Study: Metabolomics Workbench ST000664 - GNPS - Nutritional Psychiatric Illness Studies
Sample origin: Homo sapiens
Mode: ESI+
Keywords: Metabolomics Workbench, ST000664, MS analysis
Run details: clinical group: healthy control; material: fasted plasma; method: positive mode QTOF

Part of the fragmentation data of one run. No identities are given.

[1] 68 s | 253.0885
59.0627 33
88.9371 3
116.9679 71
134.9800 7
152.9880 2
195.0357 100
253.0873 12

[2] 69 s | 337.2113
59.0628 100
114.9139 3
116.9730 3
201.0457 10
216.9446 14
277.0134 12
277.0499 12
277.1533 3
278.0244 14
279.0933 27
279.1165 12
337.2108 30

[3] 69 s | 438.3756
89.0602 9
127.1122 7
133.0860 24
167.1352 2
177.1111 20
195.0392 19
196.0407 6
239.1496 85
239.1747 2
244.2619 5
255.9832 12
256.9716 29
257.9648 11
262.0591 7
317.9858 11
361.2220 9
378.1125 9
403.2420 29
403.3253 15
421.3438 34
421.3640 19
438.3758 100

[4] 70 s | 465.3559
95.0860 3
135.1187 7
163.1570 14
177.1866 7
195.0342 4
262.9857 9
271.1519 37
281.0590 5
339.0198 10
401.3337 23
411.3111 17
411.3348 6
429.3415 58
447.3552 83
465.3510 100

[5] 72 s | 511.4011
59.0625 8
171.1162 3
173.1316 2
214.9450 4
214.9625 12
232.9936 5
267.1886 2
304.2419 4
304.8737 3
308.2715 5
333.2461 4
390.9702 100
391.2551 5
408.9765 3
408.9900 7
440.3523 11
440.3833 3
451.0258 10
451.1736 3
451.3025 3
457.3667 15
458.3629 38
475.3627 3
475.3929 6
476.3786 40
493.3718 8
493.3812 3
493.4204 5
494.3760 23
494.4062 32
511.4072 40

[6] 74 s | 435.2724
165.0210 6
193.0125 87
195.0344 3
211.0267 16
211.0491 3
305.1385 100
310.9160 2
314.9279 5
314.9820 19
323.1440 23
389.3254 4

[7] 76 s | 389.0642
116.9679 29
134.9789 4
152.9921 3
195.0360 100
371.0529 16
389.0647 7

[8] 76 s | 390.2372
57.0726 6
116.9674 6
117.9735 3
134.9810 1
152.9924 2
153.9879 1
195.0361 16
196.0401 16
222.1227 2
223.1035 1
306.1813 29
307.1871 1
329.9724 2
355.2694 1
355.2851 3
372.0558 5
373.2790 1
373.3131 1
390.2383 100

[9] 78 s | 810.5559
133.0868 2
177.1108 2
291.2349 3
557.1599 4
572.1652 1
616.1728 57
793.5297 8
810.5562 100

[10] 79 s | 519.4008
184.0669 30
185.0889 10
195.0423 31
323.2803 100
398.9639 15
501.3741 25
501.3978 83
519.3939 51

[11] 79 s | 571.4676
59.0607 7
89.0672 4
104.1031 4
105.1063 6
133.0833 8
184.0730 96
185.0760 23
186.0803 20
187.0815 6
195.0340 26
372.2336 16
377.1912 21
388.2890 5
482.3771 6
511.3269 9
542.3011 19
553.3366 41
554.4299 3
571.4616 100

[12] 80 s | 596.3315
59.0614 4
184.0750 40
237.1492 2
407.1267 3
576.0459 2
596.3329 100

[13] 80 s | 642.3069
104.1067 3
195.0359 3
196.0379 1
253.0984 1
253.1130 1
254.1053 1
343.1929 14
372.0562 6
463.1865 3
477.1698 2
479.1914 9
511.3748 2
521.3469 1
523.1927 5
523.2218 1
526.2524 10
526.2819 1
566.0967 2
580.2742 3
582.2845 32
598.2651 5
625.4937 2
642.3022 100

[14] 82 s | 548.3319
86.0956 1
100.1094 1
124.9973 3
184.0726 46
325.9168 1
407.2613 2
425.2615 3
487.2139 8
487.2440 1
488.0234 1
488.0343 2
488.2869 1
505.2002 1
505.2339 15
505.2637 3
513.3546 1
548.3339 100

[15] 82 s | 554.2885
57.0350 3
109.1015 3
131.0844 3
187.1551 4
239.1721 3
245.2234 4
277.2124 4
279.2406 11
295.2162 2
337.2692 2
347.2956 4
357.2796 3
371.0950 3
371.1140 3
387.2814 15
389.3410 5
391.2769 5
391.3105 6
391.3551 3
403.3615 10
413.2653 100
434.2695 8
465.3672 9
483.3958 13
483.4136 5
494.3141 4
496.3535 5
501.3893 17
501.4062 26
519.3992 78
519.4363 12
519.8494 3
537.4142 54
542.3074 14
544.3365 3
554.2902 82

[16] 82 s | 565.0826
116.9682 3
195.0349 23
268.9510 2
310.9937 3
329.0087 12
353.0353 2
371.0547 100
462.2325 2
504.1920 3
565.0814 11

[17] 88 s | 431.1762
59.0631 1
83.0496 1
116.9685 7
134.9794 2
147.1174 2
195.0365 27
215.1405 1
223.0531 4
237.0840 39
243.0218 3
251.1867 2
271.2091 2
273.1825 2
279.1148 2
311.2096 2
319.0498 2
335.1811 2
375.1124 8
413.3490 1
414.2971 1
431.1750 100

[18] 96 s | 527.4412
59.0628 29
89.0645 2
104.1043 2
104.1239 3
133.0857 2
162.9438 1
184.0769 1
195.0344 3
217.0211 1
327.1984 3
327.2149 3
328.1955 2
328.2120 6
333.2201 2
333.3261 1
334.1898 1
357.1515 1
426.1427 1
467.1374 1
467.1877 1
491.3767 3
491.4330 1
502.3462 1
509.3277 1
509.3707 2
509.4026 1
510.3268 1
510.4128 3
519.3057 1
527.4380 100

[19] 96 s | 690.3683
184.0732 10
478.3302 5
496.3385 100
690.3677 15

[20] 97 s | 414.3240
71.0886 4
85.1017 2
89.0618 7
121.0657 14
133.0877 7
147.0757 2
165.0913 12
177.1098 3
209.1137 4
209.1310 2
227.1259 2
232.9807 6
233.9895 3
247.2066 5
251.0004 3
270.2978 2
271.1532 98
272.2002 2
291.2333 8
293.0045 7
294.0087 10
333.3192 2
351.3260 5
354.0486 2
361.3020 3
379.3238 7
397.2966 100

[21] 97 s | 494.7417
67.0529 12
71.0463 9
100.1137 22
104.1032 33
107.0881 15
183.0362 15
184.0748 62
205.1243 21
225.1794 5
229.0033 6
251.0463 6
251.1845 23
283.2675 49
300.2791 19
300.2953 89
301.0714 13
355.2725 28
365.1819 7
374.9396 37
390.3306 29
395.3200 13
413.3372 15
423.3240 23
431.3447 15
435.1695 76
436.1828 69
458.3724 47
459.3216 24
459.3503 92
476.3783 76
476.4017 48
477.2257 24
477.2712 14
477.3475 56
477.3740 100

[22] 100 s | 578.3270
86.1011 2
104.1081 16
164.9747 1
184.0765 6
221.0064 2
240.1019 2
262.0845 1
266.0595 4
279.2457 2
306.1041 1
313.2751 6
403.2226 1
415.2061 5
415.2361 1
451.1515 1
459.2285 2
459.2570 11
462.2739 4
462.3037 4
475.2315 2
478.3255 2
478.3394 1
480.2929 8
496.3269 2
502.3404 1
518.3193 29
519.2532 1
519.2788 1
520.3340 36
526.3028 18
543.3865 1
543.4128 1
560.3312 5
576.5103 1
576.6204 1
578.3305 100

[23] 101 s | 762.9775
104.1075 6
184.0732 1
459.2649 1
478.3325 4
485.7824 1
496.3242 1
496.3435 1
510.3588 1
515.3083 8
518.3096 1
519.3103 1
534.2897 2
599.1976 1
760.5377 1
762.9781 100

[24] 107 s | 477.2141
117.0123 7
135.0210 2
147.0225 6
165.0305 13
183.0405 23
215.0796 3
229.0017 52
379.1065 9
417.1516 3
417.1616 3
434.2386 3
435.1690 100
459.3747 3
477.2163 51

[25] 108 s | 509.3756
57.0717 7
59.0634 12
117.0141 12
147.0181 7
152.1130 8
165.0287 15
183.0424 13
184.0813 9
185.0799 5
193.1190 7
195.0409 19
229.0004 64
230.0077 27
255.0110 6
277.2202 14
315.1732 21
315.2643 9
315.3157 7
380.0876 5
380.1124 5
380.1839 10
435.1713 24
436.1732 100
436.2449 18
448.9884 30
449.0045 13
456.3494 8
468.1775 7
474.3552 5
491.3858 11
492.2292 63
492.2548 5
492.2840 10
492.3082 7
492.3792 20
507.8055 6

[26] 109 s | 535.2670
59.0631 21
104.1060 2
183.0403 1
184.0706 2
195.0381 4
217.0197 1
240.0989 1
255.1562 4
256.9643 4
287.1745 1
293.0065 1
330.9486 1
414.9542 11
420.1728 1
432.9717 1
435.1696 2
472.9911 2
474.9807 1
474.9963 1
475.1794 1
475.2079 2
476.2279 2
477.2089 2
479.2613 1
500.3860 1
500.4018 1
518.3741 1
518.3998 2
518.4124 1
535.2704 100

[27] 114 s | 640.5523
83.0894 1
100.1127 21
184.0755 1
195.0327 2
217.0204 2
281.2464 2
299.2576 1
355.2124 3
356.2200 1
446.2542 2
446.3257 4
446.3506 2
447.3584 2
518.2679 3
523.3622 1
536.1943 6
536.2248 3
562.3658 4
569.4548 3
577.4763 4
578.2975 1
579.3773 2
580.2745 1
580.3077 4
580.3921 18
584.1979 2
587.4471 2
587.4658 2
605.4351 7
622.3588 2
622.3803 2
622.4557 3
623.3539 1
623.4420 1
623.4698 3
640.5518 100

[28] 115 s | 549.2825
59.0628 20
184.0730 7
185.0762 2
195.0410 2
196.0416 1
228.9980 2
319.1958 1
355.2768 1
355.2979 2
429.0310 1
433.3316 2
435.1735 2
445.1956 2
489.1275 1
489.1525 2
490.2300 1
490.2480 2
493.2191 3
513.4504 1
531.3759 1
549.2838 100

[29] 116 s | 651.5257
59.0637 11
184.0711 1
184.0833 1
195.0338 1
217.0151 1
325.2010 1
349.2078 4
353.1998 1
355.1995 1
371.0200 1
371.2021 1
457.2422 1
457.3134 1
457.3461 1
485.2617 1
531.1182 1
531.2272 1
544.3192 1
578.2571 2
591.3292 2
633.4186 1
634.3292 2
651.5258 100

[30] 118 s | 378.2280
181.0584 4
201.0473 11
256.9699 4
257.9691 7
279.0907 24
319.1940 100
337.1987 12
343.2657 2
378.2307 21

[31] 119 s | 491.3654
117.0113 5
147.0233 5
165.0309 11
183.0419 16
211.1254 2
215.0805 2
229.0029 41
239.1636 4
379.1033 8
435.1675 100
491.3722 40

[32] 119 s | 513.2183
104.1077 3
148.8893 1
184.0741 10
185.0781 7
186.0744 1
232.9831 13
250.9913 2
319.1935 8
319.2179 1
327.2007 1
327.2377 2
393.1736 2
442.3843 2
457.1500 69
478.3937 3
495.3407 3
495.3598 3
496.4068 4
513.2195 100

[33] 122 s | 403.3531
59.0650 7
93.0671 1
97.1137 1
100.1135 1
107.0823 2
125.1051 2
135.1263 1
175.1058 4
185.0929 1
185.1332 1
187.1473 3
195.0322 5
195.0426 2
199.1458 1
209.1591 3
238.9219 1
283.0337 4
284.2995 2
305.2548 4
319.2653 2
333.2785 3
342.9595 6
343.1822 5
343.2150 5
344.9984 4
345.2082 4
347.2973 3
359.2081 13
385.3512 8
386.3173 5
403.3536 100

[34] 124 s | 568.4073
104.1072 3
184.0722 16
492.3438 7
510.3542 100
568.4073 12

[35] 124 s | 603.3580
59.0623 2
116.9689 11
195.0350 100
217.0177 4
409.3254 11
409.3436 9
499.2058 2
518.3514 3
543.2128 6
559.2060 5
567.3033 5

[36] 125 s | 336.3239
55.0613 3
59.0639 7
81.0683 6
83.0893 9
89.0602 4
97.0979 2
114.0898 2
116.9713 28
123.1180 2
127.0768 2
137.1322 3
145.1033 8
170.1489 17
195.0356 42
219.2123 13
237.0728 20
237.0867 17
237.2225 14
301.2834 19
319.2980 100
319.3369 16

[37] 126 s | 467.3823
59.0638 13
122.1015 4
175.1603 2
179.1491 4
209.1532 4
235.1534 3
279.2328 21
280.2227 8
280.2341 7
334.2792 7
386.3675 7
390.3363 13
403.3457 5
403.3625 8
404.3606 100
414.3351 27
414.3634 13
431.3537 4
432.3523 66
450.3607 17
450.3796 12
467.3828 70

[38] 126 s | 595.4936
59.0605 8
95.0878 8
184.0737 35
185.1140 5
195.0369 16
391.3547 10
401.1768 12
401.1994 31
401.3445 5
405.3669 34
429.3599 12
435.3441 5
447.3959 9
453.3681 7
463.3732 26
475.3293 10
477.4002 7
496.3441 11
523.4749 11
535.2097 15
535.2720 16
535.3093 8
535.3615 10
536.2746 12
537.3733 6
541.4493 8
559.4299 6
559.4690 42
559.4901 11
559.5050 14
560.4557 29
560.5008 6
577.4465 33
577.4807 100
578.4558 6
595.4902 86

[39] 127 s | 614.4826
89.0593 2
104.1087 1
126.1100 1
133.0849 4
177.1120 3
327.2139 2
371.2149 1
392.3653 1
403.3558 1
406.3881 1
407.3870 3
415.2536 10
415.2799 1
419.3416 2
431.3742 1
436.3464 1
437.3580 2
451.2162 5
451.2325 1
454.8689 1
465.3918 1
473.2607 10
525.4666 1
532.3385 30
543.4743 2
554.2894 1
554.3237 3
560.4735 1
561.4813 14
577.4668 1
579.4890 23
579.5425 1
596.4867 3
597.4556 8
597.4910 7
614.4783 100

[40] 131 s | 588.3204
83.0865 1
100.1127 17
244.9970 1
321.0307 1
377.0911 4
433.1521 32
489.2145 1
532.2631 2
586.4410 1
588.3206 100
